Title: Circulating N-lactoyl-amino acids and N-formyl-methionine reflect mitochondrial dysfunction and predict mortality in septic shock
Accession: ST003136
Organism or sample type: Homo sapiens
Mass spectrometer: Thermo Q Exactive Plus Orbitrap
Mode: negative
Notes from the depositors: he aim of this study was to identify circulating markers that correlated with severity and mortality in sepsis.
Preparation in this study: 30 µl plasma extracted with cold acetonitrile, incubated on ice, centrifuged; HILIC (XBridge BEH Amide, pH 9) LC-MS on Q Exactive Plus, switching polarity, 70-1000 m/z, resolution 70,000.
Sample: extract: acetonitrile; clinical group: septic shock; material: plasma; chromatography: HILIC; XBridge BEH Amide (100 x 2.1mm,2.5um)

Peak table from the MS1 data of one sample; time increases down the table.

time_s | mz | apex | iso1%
190 | 179.046 | 1.3e5 | -
190 | 330.060 | 1.3e5 | -
190 | 160.868 | 9.3e4 | -
190 | 109.041 | 9.1e4 | -
190 | 97.030 | 6.4e4 | -
190 | 239.009 | 5.8e4 | -
190 | 152.036 | 5.4e4 | -
191 | 150.965 | 4.0e5 | -
191 | 151.089 | 3.4e5 | -
191 | 171.043 | 2.5e5 | -
191 | 183.054 | 2.2e5 | -
191 | 315.120 | 1.8e5 | -
191 | 195.811 | 1.6e5 | -
191 | 173.039 | 1.3e5 | -
191 | 188.000 | 1.1e5 | -
191 | 201.027 | 9.6e4 | -
191 | 411.105 | 9.4e4 | -
191 | 146.025 | 9.3e4 | -
191 | 302.899 | 9.1e4 | -
191 | 156.012 | 7.9e4 | -
191 | 178.063 | 7.2e4 | -
191 | 282.952 | 7.0e4 | -
191 | 317.066 | 6.3e4 | -
191 | 152.035 | 5.7e4 | -
192 | 171.008 | 1.3e6 | -
192 | 96.970 | 1.2e6 | -
192 | 191.020 | 1.1e6 | 8
192 | 98.025 | 1.1e6 | 6
192 | 94.981 | 1.1e6 | -
192 | 273.075 | 9.9e5 | 10
192 | 112.047 | 9.1e5 | -
192 | 286.925 | 8.0e5 | -
192 | 288.922 | 8.0e5 | -
192 | 245.139 | 4.3e5 | -
192 | 250.949 | 3.3e5 | -
192 | 213.017 | 3.0e5 | -
192 | 112.045 | 2.6e5 | -
192 | 290.920 | 2.4e5 | -
192 | 92.026 | 2.3e5 | -
192 | 252.946 | 2.1e5 | -
192 | 136.028 | 1.8e5 | -
192 | 523.208 | 1.4e5 | -
192 | 125.900 | 1.4e5 | -
192 | 378.122 | 1.2e5 | -
192 | 358.137 | 9.1e4 | -
192 | 226.049 | 8.9e4 | -
192 | 320.163 | 8.6e4 | -
192 | 196.976 | 6.3e4 | -
192 | 304.896 | 6.2e4 | -
194 | 159.030 | 7.9e5 | 9
194 | 144.045 | 5.8e5 | -
194 | 186.041 | 4.3e5 | -
194 | 249.065 | 4.1e5 | -
194 | 112.013 | 3.5e5 | -
194 | 112.092 | 3.5e5 | -
194 | 111.020 | 3.4e5 | -
194 | 169.834 | 3.2e5 | -
194 | 183.016 | 3.1e5 | -
194 | 123.902 | 2.9e5 | -
194 | 251.062 | 1.4e5 | -
194 | 202.072 | 1.3e5 | -
194 | 155.057 | 1.1e5 | -
194 | 110.025 | 1.1e5 | -
194 | 147.030 | 8.5e4 | -
194 | 111.407 | 7.8e4 | -
194 | 93.035 | 7.3e4 | -
194 | 196.843 | 6.5e4 | -
194 | 525.205 | 5.5e4 | -
195 | 214.028 | 1.0e6 | 11
195 | 129.019 | 8.0e5 | 6
195 | 134.061 | 7.2e5 | -
195 | 167.837 | 2.6e5 | -
195 | 211.061 | 2.5e5 | -
195 | 132.900 | 2.4e5 | -
195 | 219.124 | 2.2e5 | -
195 | 149.987 | 1.5e5 | -
195 | 200.093 | 1.1e5 | -
195 | 172.007 | 1.0e5 | -
195 | 179.048 | 1.0e5 | -
195 | 119.947 | 1.0e5 | -
195 | 112.701 | 9.6e4 | -
195 | 293.073 | 8.5e4 | -
195 | 115.004 | 8.4e4 | -
195 | 242.985 | 7.7e4 | -
195 | 148.040 | 7.3e4 | -
195 | 161.009 | 6.4e4 | -
195 | 228.813 | 6.1e4 | -
195 | 227.129 | 5.6e4 | -
196 | 135.895 | 5.1e5 | -
196 | 219.037 | 1.3e5 | -
196 | 158.871 | 1.3e5 | -
196 | 178.058 | 1.2e5 | -
196 | 166.861 | 1.1e5 | -
196 | 330.754 | 9.1e4 | -
196 | 231.010 | 8.8e4 | -
196 | 152.986 | 7.3e4 | -
196 | 135.971 | 6.9e4 | -
196 | 257.044 | 6.8e4 | -
196 | 568.127 | 6.7e4 | -
197 | 96.922 | 9.0e5 | -
